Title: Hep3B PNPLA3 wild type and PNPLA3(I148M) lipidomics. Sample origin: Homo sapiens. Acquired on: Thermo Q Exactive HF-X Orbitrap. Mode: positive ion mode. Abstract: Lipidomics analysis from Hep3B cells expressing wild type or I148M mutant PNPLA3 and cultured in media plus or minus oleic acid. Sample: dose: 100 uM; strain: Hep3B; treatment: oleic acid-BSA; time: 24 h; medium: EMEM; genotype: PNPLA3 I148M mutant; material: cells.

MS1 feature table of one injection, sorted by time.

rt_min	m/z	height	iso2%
18.95	899.761	2.2e6	23
18.95	837.637	1.9e6	30
18.95	956.769	1.5e6	-
18.95	884.773	7.6e5	-
18.95	760.675	7.1e5	-
18.95	940.881	5.7e5	-
18.95	835.619	5.7e5	-
18.96	1431.006	3.6e6	38
18.96	863.652	3.0e6	23
18.96	930.754	1.2e6	-
18.96	896.711	1.1e6	-
18.96	873.738	6.4e5	-
18.96	923.847	5.8e5	-
18.97	904.796	8.2e5	-
18.97	397.346	6.5e5	-
18.99	1495.037	5.3e6	-
19.00	992.828	3.4e6	-
19.00	367.336	2.3e6	-
19.02	1457.021	3.6e6	35
19.02	759.673	1.6e6	-
19.02	1000.798	9.6e5	-
19.02	809.740	9.0e5	-
19.02	297.242	6.3e5	-
19.04	822.716	3.7e6	16
19.04	949.725	3.7e6	-
19.04	787.623	3.2e6	-
19.04	1547.324	9.1e5	-
19.04	1519.039	7.9e5	52
19.04	800.686	7.4e5	-
19.04	786.224	6.7e5	-
19.04	1439.993	6.2e5	-
19.05	495.441	4.7e6	-
19.05	854.723	3.0e6	-
19.05	467.409	2.9e6	-
19.05	1021.796	1.9e6	37
19.05	725.688	1.6e6	-
19.05	745.629	1.4e6	-
19.05	965.698	1.4e6	38
19.05	1050.813	7.8e5	-
19.05	619.529	6.1e5	-
19.07	521.456	8.2e6	-
19.07	493.425	5.1e6	-
19.07	848.733	4.9e6	18
19.07	813.637	4.3e6	18
19.07	999.741	3.3e6	24
19.07	831.728	3.2e6	-
19.07	750.697	3.0e6	-
19.07	1392.991	2.7e6	45
19.07	1567.381	1.5e6	51
19.07	1015.715	1.3e6	-
19.07	339.289	1.0e6	-
19.07	1515.349	1.0e6	-
19.07	982.785	9.0e5	-
19.07	218.211	8.9e5	-
19.07	835.756	8.7e5	-
19.07	1001.802	7.2e5	-
19.08	973.726	2.1e6	-
19.08	520.509	2.1e6	-
19.08	383.330	1.7e6	-
19.08	1541.367	1.6e6	67
19.08	438.379	1.2e6	-
19.08	1572.337	9.3e5	-
19.08	776.749	9.1e5	-
19.08	807.721	8.1e5	-
19.08	939.740	7.9e5	-
19.08	1500.407	7.9e5	-
19.08	990.703	7.6e5	-
19.08	1546.321	7.1e5	-
19.08	775.678	6.9e5	-
19.09	880.737	7.4e6	-
19.09	944.822	2.3e6	-
19.09	1423.961	1.1e6	-
19.09	778.763	1.1e6	-
19.09	1375.964	6.1e5	-
19.11	804.779	7.1e6	18
19.11	512.301	8.3e5	-
19.11	911.709	7.4e5	-
19.11	986.885	7.4e5	-
19.11	1484.042	6.0e5	-
19.11	904.834	5.9e5	-
19.11	971.839	5.7e5	-
19.12	1046.817	1.1e6	-
19.12	1598.348	9.3e5	-
19.14	547.472	7.1e6	-
19.14	892.739	5.1e6	-
19.14	889.668	4.2e6	-
19.14	840.656	2.7e6	-
19.14	1401.979	2.6e6	50
19.14	882.753	2.2e6	-
19.14	825.685	2.1e6	-
19.14	1449.972	2.0e6	-
19.14	1649.372	8.4e5	-
19.14	802.765	6.8e5	-
19.14	918.700	6.1e5	-
19.15	1427.994	5.9e6	-
19.15	1496.040	4.5e6	-
19.15	946.837	3.4e6	-
19.15	1422.016	2.1e6	-
19.15	623.503	1.4e6	-
19.15	910.784	1.2e6	-
19.15	1643.414	1.2e6	-
19.15	861.773	1.2e6	-
19.15	569.456	1.2e6	-
19.15	876.757	9.4e5	-
19.15	597.487	6.3e5	-
19.15	1001.905	6.2e5	-
19.17	932.770	4.4e6	-
19.17	848.683	1.5e6	-
19.17	1593.396	1.1e6	86
19.17	1720.450	8.5e5	-
19.17	394.353	7.7e5	-
19.17	852.711	7.5e5	-
19.18	915.684	4.8e6	-
19.18	950.780	4.0e6	-
19.18	1695.444	1.7e6	-
19.18	1619.412	1.5e6	-
19.18	1746.462	1.1e6	-
19.18	527.434	7.0e5	-
19.18	1650.375	6.4e5	-
19.18	302.792	6.0e5	-
19.18	223.690	5.9e5	-
19.18	524.475	5.7e5	-
19.20	1428.998	4.5e6	-
19.20	1669.430	1.4e6	109
19.20	1674.383	1.2e6	-
19.20	595.471	1.2e6	-
19.20	886.980	1.0e6	-
19.20	1771.476	8.1e5	-
19.20	1722.460	8.0e5	-
19.21	860.770	1.5e6	-
19.21	411.362	1.3e6	-
19.21	1483.035	6.8e5	-
19.23	874.749	4.6e6	-
19.23	839.652	4.3e6	-
19.23	576.507	3.7e6	-
19.23	573.488	2.7e6	-
19.23	1620.416	1.9e6	-
19.23	811.918	6.9e5	-
19.23	204.677	5.7e5	-
19.24	703.626	6.1e6	-
19.24	1454.010	5.2e6	43
19.24	601.519	3.9e6	-
19.24	519.441	3.1e6	-
19.24	1475.988	2.6e6	48
19.24	724.681	1.6e6	-
19.24	754.692	1.6e6	-
19.24	399.252	1.3e6	-
19.24	1681.410	1.1e6	-
19.24	739.569	1.1e6	-
19.24	1656.397	9.7e5	-
19.24	681.596	9.3e5	-
19.24	577.425	9.2e5	-
19.24	352.246	8.6e5	-
19.24	727.566	7.9e5	-
19.24	659.511	7.2e5	-
19.24	714.554	6.9e5	-
19.26	885.673	5.6e6	20
19.26	936.742	2.9e6	-
19.26	901.646	1.9e6	-
19.26	671.504	1.9e6	-
19.26	645.488	1.7e6	-
19.26	535.378	1.5e6	-
19.26	603.441	1.4e6	-
19.26	781.613	1.3e6	-
19.26	467.315	1.3e6	-
19.26	787.605	8.3e5	-
19.26	1231.171	5.9e5	-
19.26	391.284	5.8e5	-
19.27	682.654	6.5e6	-
19.27	975.741	5.7e6	-
19.27	830.725	5.5e6	-
19.27	991.714	2.9e6	33
19.27	939.741	1.5e6	-
19.27	1250.137	1.4e6	-
19.27	619.530	1.3e6	-
19.27	1267.155	1.2e6	-
19.27	994.840	9.0e5	-
19.27	982.785	7.6e5	-
19.27	952.741	6.7e5	-
19.27	800.687	6.5e5	-
19.27	861.696	5.7e5	-
19.29	949.726	4.5e6	-
19.29	945.824	4.1e6	-
19.29	965.701	1.9e6	-
19.29	704.630	1.3e6	-
19.29	860.732	1.2e6	-
19.29	1017.730	1.1e6	-
19.29	214.347	9.5e5	-
19.29	551.501	9.3e5	-
19.29	984.800	8.8e5	-
19.29	1407.006	7.2e5	-
19.30	1024.819	2.1e6	84
19.30	1001.755	2.0e6	-
19.30	959.789	1.9e6	-
19.30	964.909	1.2e6	-
19.30	760.674	9.1e5	-
19.30	424.363	5.8e5	-
19.32	886.748	2.4e6	-
19.32	1433.021	2.4e6	45
19.32	886.788	1.0e6	-
